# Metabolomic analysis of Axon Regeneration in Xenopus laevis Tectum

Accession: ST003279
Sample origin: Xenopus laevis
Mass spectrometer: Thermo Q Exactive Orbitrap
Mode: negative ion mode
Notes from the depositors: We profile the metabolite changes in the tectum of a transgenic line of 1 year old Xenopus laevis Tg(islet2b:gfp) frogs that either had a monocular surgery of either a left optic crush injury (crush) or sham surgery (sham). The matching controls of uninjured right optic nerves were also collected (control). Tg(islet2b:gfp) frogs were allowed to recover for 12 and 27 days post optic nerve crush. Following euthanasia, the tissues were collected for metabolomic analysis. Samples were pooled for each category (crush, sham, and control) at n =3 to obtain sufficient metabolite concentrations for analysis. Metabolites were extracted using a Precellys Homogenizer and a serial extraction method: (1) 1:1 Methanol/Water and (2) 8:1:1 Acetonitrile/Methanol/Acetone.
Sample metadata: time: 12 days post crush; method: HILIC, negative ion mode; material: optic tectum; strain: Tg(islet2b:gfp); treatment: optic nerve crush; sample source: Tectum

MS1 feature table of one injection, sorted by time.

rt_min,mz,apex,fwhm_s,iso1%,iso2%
0.06,148.9516,2.5e4,4,-,-
0.06,84.9894,1.6e4,4,-,-
0.06,224.9825,1.5e4,5,-,-
0.10,180.9721,1.3e4,3,-,-
0.12,189.8575,7.5e4,6,-,-
0.12,305.9634,5.9e4,6,10,87
0.12,170.8701,5.0e4,6,-,-
0.12,157.8703,4.9e4,7,-,-
0.12,205.8392,4.9e4,6,-,-
0.12,164.0040,4.8e4,7,-,-
0.12,207.8363,4.3e4,6,-,-
0.12,128.9585,3.9e4,4,-,-
0.12,172.8672,3.8e4,6,-,-
0.12,381.1603,3.5e4,6,20,-
0.12,190.9999,3.2e4,7,-,-
0.12,186.1031,3.1e4,7,-,-
0.12,138.0046,2.6e4,7,-,-
0.12,158.8458,2.4e4,6,-,-
0.12,248.9605,2.3e4,7,-,-
0.12,182.8961,2.3e4,7,-,-
0.12,189.9310,2.2e4,5,-,-
0.12,309.9585,2.2e4,9,-,-
0.12,148.0065,2.2e4,7,-,-
0.12,224.8033,2.1e4,7,-,-
0.12,236.0868,2.0e4,6,-,-
0.12,176.8167,1.8e4,8,-,-
0.12,129.9747,1.6e4,7,-,-
0.12,135.9700,1.5e4,7,-,-
0.12,146.9377,1.5e4,6,-,-
0.12,316.9480,1.5e4,4,-,-
0.12,257.8192,1.3e4,4,-,-
0.12,102.9556,1.2e4,7,-,-
0.12,209.8334,1.2e4,6,-,-
0.12,325.1847,1.1e4,5,-,-
0.12,336.8591,1.1e4,5,-,-
0.12,125.8992,1.1e4,8,-,-
0.12,206.0124,1.0e4,7,-,-
0.12,255.8222,9.9e3,6,-,-
0.12,126.8799,9.7e3,5,-,-
0.12,316.8013,8.5e3,4,-,-
0.12,179.9021,8.4e3,5,-,-
0.12,246.1248,8.2e3,8,-,-
0.12,185.8650,8.0e3,8,-,-
0.12,87.7176,7.7e3,8,-,-
0.12,152.9246,7.5e3,7,-,-
0.12,121.0033,7.1e3,6,-,-
0.12,260.1406,6.7e3,7,-,-
0.12,87.7142,5.7e3,8,-,-
0.12,108.9345,5.1e3,6,-,-
0.12,277.1307,5.0e3,6,-,-
0.12,993.4248,4.9e3,6,-,-
0.12,258.0466,4.9e3,5,-,-
0.12,117.0184,4.4e3,5,-,-
0.13,82.9706,7.5e4,5,-,-
0.13,68.9944,4.2e4,8,-,-
0.13,386.0748,4.1e4,7,-,-
0.13,214.1346,3.6e4,7,-,-
0.13,159.8686,3.5e4,7,-,-
0.13,200.1188,3.1e4,7,17,-
0.13,391.1892,3.1e4,7,-,-
0.13,144.8940,1.6e4,6,-,-
0.13,345.1834,1.2e4,7,-,-
0.13,222.0801,9.9e3,7,-,-
0.13,236.0959,9.8e3,7,-,-
0.13,98.9056,9.1e3,7,-,-
0.13,232.1090,8.7e3,5,-,-
0.13,214.8796,8.2e3,6,-,-
0.13,321.1030,7.7e3,6,-,-
0.13,87.7190,5.7e3,6,-,-
0.13,789.4858,4.6e3,8,-,-
0.13,91.8757,4.3e3,6,-,-
0.15,123.9010,2.6e4,8,-,-
0.15,82.9529,1.3e4,7,-,-
0.15,144.8927,1.0e4,7,-,-
0.15,235.9260,9.6e3,6,-,-
0.15,197.8893,7.3e3,6,-,-
0.15,125.8981,7.0e3,10,-,-
0.15,248.8871,6.5e3,5,-,-
0.15,87.7209,6.1e3,5,-,-
0.15,192.9283,5.4e3,5,-,-
0.17,105.9592,3.9e4,4,-,-
0.17,177.8648,3.5e4,7,-,-
0.17,178.8148,2.7e4,7,-,-
0.17,227.7935,2.4e4,8,-,-
0.17,178.8797,2.1e4,7,-,-
0.17,298.9432,1.9e4,7,-,-
0.17,118.0036,1.5e4,8,-,-
0.17,171.8313,1.3e4,7,-,-
0.17,244.8067,1.2e4,6,-,-
0.17,132.8635,1.2e4,7,-,-
0.17,179.8632,1.2e4,8,-,-
0.17,246.8050,9.6e3,6,-,-
0.17,181.8600,8.1e3,7,-,-
0.17,194.8552,7.3e3,7,-,-
0.17,259.0012,7.2e3,7,-,-
0.17,180.8129,6.5e3,6,-,-
0.17,139.8960,6.2e3,6,-,-
0.17,160.8670,5.4e3,13,-,-
0.17,210.8836,5.2e3,7,-,-
0.17,132.8636,4.9e3,7,-,-
